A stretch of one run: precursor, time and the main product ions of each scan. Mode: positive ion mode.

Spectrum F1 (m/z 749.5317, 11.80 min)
strong (>30%): 749.526 567.325 487.359 367.112
medium (5-30%): 549.310 520.295 470.278 469.278 425.326 386.181 385.178
weak (<5%): 568.324 519.291 469.346 399.308 323.085 144.041

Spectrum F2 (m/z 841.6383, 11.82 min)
strong (>30%): 841.635
weak (<5%): 697.612 584.415 479.215 392.180 385.135

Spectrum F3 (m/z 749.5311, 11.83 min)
strong (>30%): 568.328 567.325 487.359 367.112
medium (5-30%): 749.528 549.316 488.362 368.115
weak (<5%): 425.322 386.179 385.177 323.085

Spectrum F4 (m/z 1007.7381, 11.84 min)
strong (>30%): 1007.733
weak (<5%): 709.318 353.982 301.727 258.735 247.861 247.831 171.203 169.045 75.070

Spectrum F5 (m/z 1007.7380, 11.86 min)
strong (>30%): 1007.732
weak (<5%): 796.139 724.934 713.976 646.404 541.272 494.288 346.863 283.262 238.162 215.117 214.757 153.858 142.978 132.910 67.070 63.891

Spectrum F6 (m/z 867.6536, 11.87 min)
strong (>30%): 867.651
weak (<5%): 839.519 677.805 619.425 605.413 592.550 491.354 455.271 448.461 348.288 251.216 250.113 228.201 227.200 120.978 116.910 93.038 62.900

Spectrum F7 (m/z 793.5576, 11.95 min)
strong (>30%): 793.553 611.351 531.385 411.138
medium (5-30%): 612.356 593.336 532.388 469.347 412.142 323.086
weak (<5%): 594.342 443.330 399.305 367.111 311.292 283.262 279.061 227.200

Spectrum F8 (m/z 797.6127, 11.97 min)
strong (>30%): 797.609
weak (<5%): 797.793 797.733

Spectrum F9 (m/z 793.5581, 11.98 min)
strong (>30%): 793.551 611.350 531.385 411.137 311.293 227.200
medium (5-30%): 612.354 593.338 532.388 469.350 323.085 312.297 228.203
weak (<5%): 443.333 367.109 283.263 279.061

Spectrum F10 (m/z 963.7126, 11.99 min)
strong (>30%): 963.707
weak (<5%): 785.956 755.884 700.353 698.050 678.530 509.104 467.050 291.927 283.262 230.953 211.065 183.931 161.853 159.985 152.850 112.912 50.915

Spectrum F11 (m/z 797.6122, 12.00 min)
strong (>30%): 797.609

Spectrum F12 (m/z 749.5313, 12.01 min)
strong (>30%): 749.526 568.328 567.325 488.362 487.359 367.112
medium (5-30%): 549.314 425.323 368.115
weak (<5%): 550.318 469.348 323.085

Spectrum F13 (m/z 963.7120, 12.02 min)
strong (>30%): 963.707
weak (<5%): 917.949 825.616 795.482 751.419 715.100 654.683 466.077 353.873 284.834 283.264 273.892 272.245 177.993 175.949 170.022 120.067 79.981

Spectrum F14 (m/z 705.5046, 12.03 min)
strong (>30%): 524.302 523.299 443.333
medium (5-30%): 705.498 444.336 323.086 227.200
weak (<5%): 505.287 381.296 324.089

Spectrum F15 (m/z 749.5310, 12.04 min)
strong (>30%): 749.525 567.324 487.359 367.111
medium (5-30%): 568.328 549.315 488.362 425.322 368.115
weak (<5%): 323.086

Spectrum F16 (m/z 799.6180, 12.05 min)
strong (>30%): 799.616
weak (<5%): 697.777 641.894 619.866 594.581 575.329 571.191 441.280 413.269 384.970 371.673 247.919 233.185 200.922 186.087 156.053 108.949 67.042

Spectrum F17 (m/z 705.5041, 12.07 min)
strong (>30%): 705.497 523.299 443.333
medium (5-30%): 524.302 323.086
weak (<5%): 505.288 444.339 381.295

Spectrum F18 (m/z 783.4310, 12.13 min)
strong (>30%): 783.426 555.219
medium (5-30%): 556.222 273.179 270.985
weak (<5%): 557.221 329.026 288.995

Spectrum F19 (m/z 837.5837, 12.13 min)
strong (>30%): 837.579 655.377 575.411 455.164
medium (5-30%): 656.377 637.369 576.414 513.374 367.112 323.085 227.200
weak (<5%): 557.399 549.313 487.357 456.167 443.331 411.138 279.061

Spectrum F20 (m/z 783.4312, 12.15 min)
strong (>30%): 783.426 555.219
medium (5-30%): 556.222 329.026 273.179 270.985
weak (<5%): 288.996

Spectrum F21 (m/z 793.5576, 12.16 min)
strong (>30%): 793.554 611.351 531.385 411.138
medium (5-30%): 612.355 593.341 532.389 469.349 412.141 367.112 323.085
weak (<5%): 594.349 513.374 443.334 399.309 227.200

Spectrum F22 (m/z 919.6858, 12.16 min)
strong (>30%): 919.682
weak (<5%): 734.391 629.608 613.746 566.476 544.428 323.257 283.263 251.747 214.217 128.907 105.956 103.106 57.973 54.891 50.019

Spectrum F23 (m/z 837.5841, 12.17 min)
strong (>30%): 837.579 655.377 575.411 455.164
medium (5-30%): 656.378 637.366 576.414 513.375 367.112 323.086 227.200
weak (<5%): 557.400 549.315 514.377 487.361 456.169 443.332 411.136

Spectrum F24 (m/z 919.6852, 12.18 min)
strong (>30%): 919.682
weak (<5%): 746.959 710.190 704.769 688.822 587.307 396.462 384.833 323.257 321.027 291.159 289.769 283.263 274.315 200.817 64.080 64.038

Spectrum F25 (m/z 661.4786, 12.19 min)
strong (>30%): 479.273
medium (5-30%): 661.476 480.276 399.306
weak (<5%): 400.310 279.060

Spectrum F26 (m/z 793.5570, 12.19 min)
strong (>30%): 793.553 611.351 531.385 411.138
medium (5-30%): 612.355 593.341 532.388 469.348 412.140 367.112
weak (<5%): 470.347 443.333 399.307 323.085 227.199

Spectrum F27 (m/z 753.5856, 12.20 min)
strong (>30%): 753.583

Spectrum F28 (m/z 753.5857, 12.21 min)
strong (>30%): 753.583
weak (<5%): 753.701

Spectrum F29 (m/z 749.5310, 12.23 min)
strong (>30%): 749.526 567.325 487.359 367.111
medium (5-30%): 568.329 549.316 495.290 488.363 425.324 311.293 227.200
weak (<5%): 469.348 399.306 368.114 323.087 312.297

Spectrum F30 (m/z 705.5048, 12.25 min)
strong (>30%): 523.299 443.333
medium (5-30%): 705.501 524.302 444.336 323.086
weak (<5%): 505.288 324.089

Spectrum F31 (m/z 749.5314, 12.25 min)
strong (>30%): 749.523 567.325 495.291 487.359 367.112
medium (5-30%): 568.328 549.314 488.364 469.274 425.323 311.293 227.200
weak (<5%): 496.292 368.113 323.085 312.297 311.257 279.060

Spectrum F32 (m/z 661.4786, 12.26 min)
strong (>30%): 479.273
medium (5-30%): 661.476 399.307
weak (<5%): 480.276 279.059

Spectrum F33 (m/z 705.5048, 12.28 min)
strong (>30%): 523.299 443.333
medium (5-30%): 705.501 524.303 444.336 323.086
weak (<5%): 381.296 324.089

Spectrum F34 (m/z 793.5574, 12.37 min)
strong (>30%): 793.552 611.350 531.384 411.137
medium (5-30%): 612.354 593.338 532.388 469.348
weak (<5%): 505.289 412.142 399.304 367.112 323.085 227.199

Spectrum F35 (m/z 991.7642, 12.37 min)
strong (>30%): 991.767
weak (<5%): 974.987 963.528 927.412 757.759 605.885 526.099 407.670 309.277 296.874 283.169 269.771 251.848 250.082 187.847 184.927 177.132 124.154

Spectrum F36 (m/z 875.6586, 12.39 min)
strong (>30%): 875.656
weak (<5%): 489.457 429.510 354.773 354.421 344.321 323.258 283.263 189.856 170.911 133.087 85.069 67.074 56.012

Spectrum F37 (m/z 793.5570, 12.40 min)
strong (>30%): 793.553 611.351 531.385 411.138
medium (5-30%): 612.355 593.340 532.388 469.348 367.113
weak (<5%): 513.375 443.333 412.143 323.087 227.200

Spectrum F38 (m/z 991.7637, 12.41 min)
strong (>30%): 991.766
weak (<5%): 989.504 910.880 872.142 464.825 440.029 438.434 353.830 309.278 308.149 201.835 162.188 138.871 91.008 83.086 67.042 51.937

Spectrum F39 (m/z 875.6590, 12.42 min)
strong (>30%): 875.656
weak (<5%): 806.567 728.320 709.917 459.034 416.506 354.392 323.258 307.263 283.263 179.824 149.189 146.893 117.091 114.111 67.063 56.945 52.046

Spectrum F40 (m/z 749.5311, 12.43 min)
strong (>30%): 749.526 567.325 487.359 367.112
medium (5-30%): 568.328 549.314 488.362 425.323
weak (<5%): 368.115 323.085

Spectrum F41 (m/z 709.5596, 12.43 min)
strong (>30%): 709.556
weak (<5%): 709.710 708.465

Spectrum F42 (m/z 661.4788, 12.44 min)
strong (>30%): 479.273
medium (5-30%): 661.477 399.307
weak (<5%): 480.277 279.060

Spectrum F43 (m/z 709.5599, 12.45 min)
strong (>30%): 709.557

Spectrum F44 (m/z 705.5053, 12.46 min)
strong (>30%): 523.299 443.333
medium (5-30%): 705.502 524.302 444.336 323.086
weak (<5%): 381.296 312.297 311.294 228.203 227.200

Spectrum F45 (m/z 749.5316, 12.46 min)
strong (>30%): 749.527 567.325 487.359 367.111
medium (5-30%): 568.327 549.313 488.362 425.323
weak (<5%): 399.305 368.115 323.085 297.279 227.200

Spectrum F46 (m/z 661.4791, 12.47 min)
strong (>30%): 479.273
medium (5-30%): 661.477 399.307
weak (<5%): 480.276 279.059

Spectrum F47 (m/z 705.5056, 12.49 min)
strong (>30%): 523.299 443.333
medium (5-30%): 705.501 524.302 444.336 323.086
weak (<5%): 381.296 324.089 312.296 311.293 228.203 227.200

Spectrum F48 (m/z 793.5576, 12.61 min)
strong (>30%): 793.552 611.350 531.384 411.137
medium (5-30%): 612.352 593.340 532.389 469.348 367.112 227.200
weak (<5%): 505.287 412.140 399.308 323.084 279.061

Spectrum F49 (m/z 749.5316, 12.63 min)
strong (>30%): 749.527 567.325 487.359 367.112
medium (5-30%): 568.328 549.314 488.362 425.322
weak (<5%): 368.115 323.085

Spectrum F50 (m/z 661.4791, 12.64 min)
strong (>30%): 479.273
medium (5-30%): 661.476 399.307
weak (<5%): 279.059

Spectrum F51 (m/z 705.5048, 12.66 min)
strong (>30%): 705.501 523.299 443.333
medium (5-30%): 524.302 444.336 323.086
weak (<5%): 453.220 381.297

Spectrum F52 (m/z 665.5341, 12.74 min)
strong (>30%): 665.530
weak (<5%): 311.293

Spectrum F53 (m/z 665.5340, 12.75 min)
strong (>30%): 665.531
weak (<5%): 311.294

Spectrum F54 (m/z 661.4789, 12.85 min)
strong (>30%): 479.273
medium (5-30%): 661.476 399.307 279.060

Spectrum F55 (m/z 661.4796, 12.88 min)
strong (>30%): 479.273
medium (5-30%): 661.476 399.306 279.059

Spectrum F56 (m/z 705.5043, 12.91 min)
strong (>30%): 705.501 523.298 443.333
medium (5-30%): 524.302 444.336 323.085
weak (<5%): 579.356 453.217 381.296 327.076

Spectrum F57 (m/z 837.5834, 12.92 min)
strong (>30%): 837.579 655.377 575.412 455.164
medium (5-30%): 637.367 513.376 367.110 227.200
weak (<5%): 611.457 576.410 549.311 487.357 411.135 323.086

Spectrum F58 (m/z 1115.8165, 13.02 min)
strong (>30%): 1115.811
weak (<5%): 1066.701 925.927 908.769 895.144 726.076 475.162 453.149 386.876 383.215 312.053 160.894 100.902 95.870 81.057 79.043 56.023

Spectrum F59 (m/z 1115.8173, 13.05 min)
strong (>30%): 1115.811
medium (5-30%): 413.484 207.949
weak (<5%): 862.861 722.385 664.171 662.510 639.700 511.254 483.521 305.364 286.910 267.071 145.881 132.837 129.135 87.066 84.980

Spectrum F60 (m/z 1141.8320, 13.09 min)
strong (>30%): 1141.826
weak (<5%): 772.660 642.583 626.269 520.671 512.461 502.395 455.151 448.861 414.241 303.078 250.828 224.910 194.809 161.093 141.895 135.943 106.118

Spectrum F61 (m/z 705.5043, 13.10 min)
strong (>30%): 705.502 523.299 443.333 323.086
medium (5-30%): 524.302 453.218 327.077
weak (<5%): 579.358 505.289 444.337 381.296

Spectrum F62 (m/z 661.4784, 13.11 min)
strong (>30%): 479.273
medium (5-30%): 661.477 399.307 279.059

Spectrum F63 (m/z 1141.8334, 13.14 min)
strong (>30%): 1141.827
weak (<5%): 392.154 387.341 365.347 307.263 262.055 171.040 76.996 55.907

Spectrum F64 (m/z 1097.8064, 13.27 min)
strong (>30%): 1097.800
weak (<5%): 640.128 610.020 609.590 602.202 553.505 553.429 486.215 320.302 259.132 165.076 107.141 80.918 72.986 71.096 67.919 61.038

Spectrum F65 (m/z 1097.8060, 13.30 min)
strong (>30%): 1097.800
weak (<5%): 1000.652 834.637 774.695 597.829 565.631 542.232 468.497 324.128 290.780 254.018 225.813 118.063 85.117 79.097 78.906 75.896 50.980

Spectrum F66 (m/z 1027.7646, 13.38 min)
strong (>30%): 1027.758
weak (<5%): 994.328 811.397 394.705 327.860 279.861 266.921 196.179 129.142 115.103 105.046 93.017 80.066 66.008

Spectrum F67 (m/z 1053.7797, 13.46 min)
strong (>30%): 1053.773
weak (<5%): 1012.821 802.623 586.213 492.025 192.989 192.079 149.992 103.078 65.986 55.086

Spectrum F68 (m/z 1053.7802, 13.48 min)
strong (>30%): 1053.774
weak (<5%): 947.339 914.780 884.259 619.952 573.804 383.378 256.730 54.986

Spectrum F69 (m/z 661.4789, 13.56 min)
strong (>30%): 479.273
medium (5-30%): 661.476 399.307 279.059

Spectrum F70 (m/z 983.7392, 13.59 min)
strong (>30%): 983.733
weak (<5%): 975.256 911.860 817.144 726.704 702.925 623.729 597.066 372.726 367.115 344.890 260.183 233.113 104.051

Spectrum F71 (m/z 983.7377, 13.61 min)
strong (>30%): 983.732
weak (<5%): 975.875 749.405 670.903 664.019 599.003 597.720 547.363 449.709 385.183 367.117 294.022 287.989 252.152 248.981 151.007 125.886 119.020

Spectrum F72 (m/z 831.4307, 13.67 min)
strong (>30%): 831.423 603.218 555.218
medium (5-30%): 604.221 556.221 355.069 329.026 321.179 299.060 273.179 270.985 239.094
weak (<5%): 555.335 359.027 344.974 288.996 230.992 167.055

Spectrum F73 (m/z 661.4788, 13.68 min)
strong (>30%): 479.273
medium (5-30%): 661.476 399.307 279.059
weak (<5%): 480.276

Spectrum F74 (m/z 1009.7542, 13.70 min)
strong (>30%): 1009.747
weak (<5%): 969.758 832.432 644.555 273.281 256.297 250.178 177.032 152.099 87.094 70.060 63.908

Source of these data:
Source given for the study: environmental samples
Instrument: LTQ Orbitrap Elite
Latitude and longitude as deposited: 32.63 N, 117.14 W
Setting: surf zone
Extract: PPL solid-phase extraction
Method: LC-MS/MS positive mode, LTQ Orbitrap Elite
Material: seawater or river water
Title: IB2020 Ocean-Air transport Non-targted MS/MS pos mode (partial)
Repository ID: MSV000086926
